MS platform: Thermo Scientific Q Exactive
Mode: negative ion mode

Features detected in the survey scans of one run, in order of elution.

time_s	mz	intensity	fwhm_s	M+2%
995	299.259	3.5e4	4	-
996	96.960	2.0e5	13	-
997	95.010	4.6e4	7	-
1000	140.964	1.2e5	8	-
1000	96.939	9.4e4	8	-
1000	118.994	8.4e4	5	-
1000	120.988	6.8e4	7	-
1000	154.940	6.6e4	7	-
1001	119.077	9.3e4	14	-
1001	97.000	9.2e4	2	-
1001	155.063	6.6e4	2	-
1001	121.039	6.3e4	19	-
1001	92.034	4.9e4	5	-
1003	96.960	1.8e5	3	-
1004	94.951	4.5e4	8	-
1006	97.000	9.1e4	14	-
1006	95.010	4.6e4	11	-
1007	141.071	1.1e5	11	-
1007	155.064	6.7e4	11	-
1009	141.071	1.2e5	7	-
1009	121.073	5.9e4	8	-
1010	140.963	1.1e5	3	-
1010	96.939	8.6e4	3	-
1011	118.993	1.3e5	2	-
1011	121.039	8.5e4	4	-
1011	120.988	7.9e4	4	-
1013	97.000	8.9e4	7	-
1013	155.064	6.7e4	7	-
1013	95.010	5.0e4	7	-
1015	96.960	1.8e5	5	-
1015	94.951	4.9e4	22	-
1017	96.960	1.9e5	10	-
1017	130.061	1.4e5	9	-
1017	120.988	1.4e5	4	-
1017	123.036	8.9e4	2	-
1017	124.040	8.7e4	6	-
1017	130.051	5.9e4	6	-
1017	118.051	5.3e4	5	-
1017	77.015	5.2e4	6	-
1017	144.067	4.2e4	6	-
1017	191.113	4.1e4	5	-
1018	269.212	1.1e5	3	-
1018	124.052	8.4e4	6	-
1018	271.228	7.2e4	2	-
1018	297.243	6.9e4	6	-
1018	164.072	5.5e4	6	-
1018	158.082	4.6e4	4	-
1018	156.998	2.0e5	66	-
1020	119.077	2.1e5	4	-
1020	121.039	1.5e5	2	-
1020	121.074	1.2e5	6	-
1020	118.994	1.2e5	4	-
1020	92.034	9.9e4	2	-
1020	123.036	8.5e4	2	-
1020	96.940	4.7e4	4	-
1020	154.941	3.7e4	4	-
1020	97.000	8.8e4	7	-
1020	155.063	6.5e4	7	-
1022	140.964	1.1e5	3	-
1023	96.939	9.1e4	20	-
1025	140.963	1.2e5	20	-
1025	135.051	1.1e5	9	-
1025	154.940	7.3e4	17	-
1027	141.071	1.1e5	7	-
1027	95.011	4.4e4	8	-
1028	269.212	1.5e5	2	-
1028	271.228	9.6e4	2	-
1030	141.070	1.1e5	4	-
1032	141.071	1.0e5	4	-
1032	118.994	8.7e4	7	-
1032	97.000	7.6e4	4	-
1032	119.077	7.4e4	3	-
1032	155.064	5.9e4	4	-
1034	94.951	5.0e4	8	-
1034	96.939	8.2e4	8	-
1036	141.070	9.5e4	5	-
1036	140.963	1.1e5	8	-
1036	154.940	7.0e4	8	-
1038	119.077	4.6e4	6	-
1038	141.071	1.2e5	7	-
1038	97.000	8.4e4	8	-
1038	119.076	7.5e4	8	-
1038	155.063	7.0e4	8	-
1038	121.073	5.4e4	2	-
1039	98.974	4.3e4	5	-
1040	97.000	7.7e4	6	-
1040	155.064	6.4e4	6	-
1040	95.011	4.7e4	6	-
1040	115.004	3.7e4	56	-
1041	140.964	1.1e5	6	-
1041	96.939	7.9e4	7	-
1041	118.994	4.5e4	5	-
1043	95.010	4.4e4	6	-
1043	140.963	1.2e5	7	-
1044	141.070	9.3e4	6	-
1045	154.940	6.7e4	7	-
1045	94.951	5.2e4	7	-
1046	118.993	9.0e4	7	-
1046	188.905	4.4e4	139	-
1048	119.077	7.2e4	4	-
1048	155.064	6.4e4	5	-
1048	121.074	5.5e4	5	-
1048	120.988	4.7e4	2	-
1048	141.071	1.0e5	5	-
1048	95.011	4.6e4	4	-
1049	96.939	7.8e4	6	-
1049	140.964	1.1e5	5	-
1049	154.940	7.0e4	10	-
1050	141.070	8.2e4	4	-
1050	97.000	6.0e4	4	-
1050	155.063	5.2e4	4	-
1051	96.939	7.7e4	4	-
1051	119.076	3.5e4	3	-
1051	140.963	1.1e5	3	-
1051	118.994	9.3e4	6	-
1053	118.994	5.2e4	4	-
1053	98.974	5.1e4	15	-
1055	192.911	3.5e4	29	-
1055	141.071	1.1e5	6	-
1055	97.000	7.5e4	6	-
1055	155.064	6.6e4	6	-
1056	96.960	1.9e5	33	-
1056	236.953	5.8e4	66	-
1056	195.906	9.5e4	65	-
1057	88.040	1.0e5	5	-
1058	111.020	3.9e5	4	-
1058	140.963	1.0e5	13	-
1058	141.070	1.0e5	11	-
1058	269.212	8.6e4	3	-
1058	97.000	6.9e4	12	-
1058	96.939	6.8e4	10	-
1058	297.243	6.6e4	3	-
1058	271.228	5.0e4	3	-
1058	92.034	7.9e4	4	-
1061	138.971	4.3e4	142	-
1062	235.954	2.3e5	49	-
1063	130.061	2.7e5	2	-
1063	151.061	1.4e5	156	-
1063	124.040	1.0e5	6	-
1063	116.035	8.1e4	8	-
1063	165.078	7.8e4	4	-
1063	346.260	7.5e4	4	-
1063	180.088	6.6e4	5	-
1063	125.036	6.2e4	10	-
1063	118.051	5.6e4	7	-
1063	221.067	5.4e4	4	-
1063	165.067	5.0e4	4	-
1063	191.113	4.4e4	5	-
1063	139.051	4.3e4	6	-
1063	95.011	4.3e4	4	-
1063	138.067	3.9e4	5	-
1063	141.067	3.7e4	5	-
1063	105.019	3.6e4	6	-
1065	118.993	1.4e5	2	-
1065	120.988	1.1e5	2	-
1065	92.034	9.2e4	6	-
1065	121.039	8.7e4	6	-
1065	77.015	6.1e4	4	-
1065	153.067	4.3e4	5	-
1068	154.940	8.3e4	16	-
1068	94.951	6.4e4	16	-
1069	227.005	4.6e4	153	-
1069	131.091	3.6e4	3	-
1070	269.212	1.3e5	2	-
1070	271.228	9.6e4	2	-
1070	297.243	8.9e4	3	-
1070	124.052	8.8e4	3	-
1070	164.072	6.2e4	9	-
1070	159.103	5.7e4	9	-
1070	224.166	5.4e4	3	-
1070	144.067	4.2e4	7	-
1070	299.259	3.9e4	4	-
1070	158.082	3.7e4	3	-
1071	156.005	1.7e5	200	-
1072	173.957	4.2e4	43	-
1073	232.979	7.2e4	83	-
1073	459.327	1.6e5	7	-
1073	95.010	6.1e4	24	-
1074	156.001	3.8e5	215	-
1074	136.991	1.2e5	200	-
1074	157.006	9.2e4	166	-
1074	519.347	8.1e4	6	-
1074	173.957	4.8e4	3	-
1075	98.025	2.6e5	2	-
1075	130.060	1.7e5	2	-
1075	121.073	1.5e5	2	-
1075	92.034	1.2e5	2	-
1075	124.052	1.1e5	2	-
1075	124.040	1.1e5	2	-
1075	123.036	9.1e4	2	-
1075	271.228	6.5e4	2	-
1075	130.051	5.9e4	2	-
1075	158.082	5.0e4	5	-
1075	191.113	5.0e4	3	-
1075	144.067	4.5e4	2	-
1075	165.078	4.1e4	4	-
1075	153.017	3.5e4	2	-
1075	196.073	3.4e4	4	-
1076	141.071	6.6e4	6	-
1076	155.064	6.5e4	6	-
